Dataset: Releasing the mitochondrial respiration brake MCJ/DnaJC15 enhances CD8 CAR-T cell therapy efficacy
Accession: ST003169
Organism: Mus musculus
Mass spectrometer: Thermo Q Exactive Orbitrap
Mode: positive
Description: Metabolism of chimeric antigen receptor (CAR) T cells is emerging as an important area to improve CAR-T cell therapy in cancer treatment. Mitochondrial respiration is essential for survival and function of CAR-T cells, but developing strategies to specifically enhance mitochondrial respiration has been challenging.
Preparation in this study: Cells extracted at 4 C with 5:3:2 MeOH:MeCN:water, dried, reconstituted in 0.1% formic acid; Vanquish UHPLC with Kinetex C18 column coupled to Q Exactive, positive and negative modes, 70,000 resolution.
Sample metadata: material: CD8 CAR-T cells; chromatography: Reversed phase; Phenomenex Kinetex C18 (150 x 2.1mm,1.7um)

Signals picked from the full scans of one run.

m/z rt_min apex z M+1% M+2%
822.523 3.77 1.2e5 1 41 -
774.541 3.77 1.0e5 1 49 -
757.055 3.77 9.4e4 2 141 -
462.852 3.77 9.0e4 - - -
876.568 3.77 8.8e4 - - -
357.147 3.77 8.5e4 - - -
127.087 3.77 8.2e4 - - -
420.885 3.77 7.9e4 - - -
352.898 3.77 7.3e4 - - -
105.043 3.77 6.3e4 - - -
917.028 3.77 6.3e4 2 175 -
728.521 3.77 6.2e4 - - -
218.920 3.77 6.2e4 - - -
530.839 3.77 5.9e4 - - -
522.345 3.77 5.6e4 3 91 -
920.469 3.77 5.6e4 - - -
371.163 3.77 5.6e4 - - -
772.585 3.77 5.0e4 - - -
827.553 3.77 4.8e4 2 90 -
751.572 3.77 4.6e4 - - -
806.568 3.77 1.1e6 1 49 -
808.586 3.77 9.3e5 1 48 -
113.071 3.77 8.3e5 - - -
88.112 3.77 6.2e5 - - -
766.575 3.77 5.8e5 1 50 27
369.352 3.77 5.7e5 - - -
84.398 3.77 5.4e5 - - -
734.571 3.77 5.1e5 1 51 -
114.066 3.77 4.7e5 - - -
86.729 3.77 3.8e5 - - -
742.576 3.77 3.6e5 1 51 -
448.291 3.77 3.5e5 1 23 -
790.558 3.77 3.3e5 1 46 26
566.889 3.77 2.6e5 - - -
320.864 3.77 2.5e5 - - -
194.118 3.77 2.3e5 - - -
706.539 3.77 2.3e5 1 38 -
725.557 3.77 2.1e5 1 54 -
744.590 3.77 1.8e5 1 41 -
846.549 3.77 1.8e5 1 52 -
87.177 3.77 1.8e5 - - -
815.047 3.77 1.8e5 1 29 -
634.876 3.77 1.7e5 - - -
121.966 3.77 1.7e5 - - -
388.851 3.77 1.6e5 - - -
804.552 3.77 1.5e5 - - -
660.424 3.77 1.5e5 1 35 -
524.440 3.77 1.5e5 - - -
456.839 3.77 1.5e5 - - -
812.541 3.77 1.5e5 - - -
796.585 3.77 1.4e5 1 58 -
84.509 3.77 1.3e5 - - -
868.532 3.77 1.3e5 1 48 -
731.608 3.77 1.2e5 1 58 -
880.477 3.77 1.2e5 - - -
518.322 3.77 1.1e5 - - -
792.590 3.77 1.1e5 1 35 -
650.440 3.77 1.1e5 - - -
81.395 3.77 1.1e5 - - -
426.218 3.77 1.0e5 - - -
764.558 3.77 1.0e5 1 38 -
770.607 3.77 9.5e4 - - -
104.107 3.77 9.2e4 - - -
814.542 3.77 8.7e4 1 62 -
136.048 3.77 8.7e4 - - -
794.605 3.77 8.6e4 - - -
832.585 3.77 8.6e4 - - -
524.826 3.77 8.5e4 - - -
828.537 3.77 8.4e4 - - -
298.882 3.77 7.9e4 - - -
726.023 3.77 7.7e4 - - -
705.580 3.77 7.6e4 - - -
84.510 3.77 7.2e4 - - -
789.621 3.77 7.1e4 - - -
229.137 3.77 7.1e4 - - -
753.055 3.77 7.0e4 - - -
87.288 3.77 7.0e4 - - -
189.644 3.77 6.7e4 - - -
785.652 3.77 6.6e4 - - -
616.359 3.77 6.6e4 - - -
746.606 3.77 6.5e4 - - -
230.894 3.77 6.3e4 - - -
750.544 3.77 6.0e4 - - -
834.604 3.77 6.0e4 - - -
798.565 3.77 5.9e4 1 64 -
686.439 3.77 5.7e4 - - -
718.576 3.77 5.6e4 - - -
816.573 3.77 5.3e4 - - -
730.595 3.77 5.2e4 - - -
87.401 3.77 4.9e4 - - -
759.634 3.77 4.8e4 - - -
852.537 3.77 4.7e4 - - -
716.559 3.77 4.7e4 - - -
171.186 3.78 8.0e5 - - -
83.060 3.78 4.8e5 - - -
796.526 3.78 2.4e5 - - -
150.128 3.78 2.2e5 - - -
123.964 3.78 1.5e5 - - -
814.561 3.78 1.4e5 1 40 -
153.139 3.78 1.4e5 - - -
